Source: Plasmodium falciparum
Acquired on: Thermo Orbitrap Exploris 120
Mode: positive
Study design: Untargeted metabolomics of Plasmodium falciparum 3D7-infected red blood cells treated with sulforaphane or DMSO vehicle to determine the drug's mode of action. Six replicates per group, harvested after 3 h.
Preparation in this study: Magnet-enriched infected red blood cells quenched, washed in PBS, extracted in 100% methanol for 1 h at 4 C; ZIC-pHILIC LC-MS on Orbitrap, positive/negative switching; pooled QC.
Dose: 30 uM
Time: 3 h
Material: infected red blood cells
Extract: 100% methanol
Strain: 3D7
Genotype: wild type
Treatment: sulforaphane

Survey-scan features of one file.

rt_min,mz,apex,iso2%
0.20,144.982,2.4e6,-
0.25,75.502,2.7e6,-
0.63,162.149,2.8e6,-
0.63,75.502,2.7e6,-
1.04,75.502,2.7e6,-
1.29,75.502,2.6e6,-
1.63,75.502,2.4e6,-
1.96,75.502,2.6e6,-
2.24,75.502,2.7e6,-
2.30,816.575,7.1e6,-
2.30,575.504,4.8e6,-
2.30,625.520,2.7e6,-
2.31,766.559,3.7e7,11
2.31,792.575,3.4e7,24
2.31,790.559,2.5e7,-
2.31,764.544,1.9e7,-
2.31,814.559,1.5e7,-
2.31,577.519,1.4e7,8
2.31,603.535,8.8e6,-
2.31,601.520,5.1e6,-
2.31,749.533,4.8e6,-
2.31,787.532,3.7e6,-
2.31,775.549,3.3e6,-
2.31,599.504,3.1e6,-
2.31,842.591,2.6e6,16
2.33,840.575,3.9e6,-
2.36,788.544,2.0e7,-
2.36,786.528,8.1e6,-
2.36,762.528,6.6e6,-
2.37,836.544,7.3e6,-
2.37,810.528,7.1e6,-
2.37,838.560,6.3e6,-
2.37,605.552,2.7e6,-
2.39,812.544,2.3e7,-
2.39,784.513,2.5e6,-
2.39,880.591,2.4e6,-
2.39,882.607,2.4e6,12
2.42,634.541,4.4e6,-
2.42,660.557,3.6e6,-
2.42,658.541,3.3e6,-
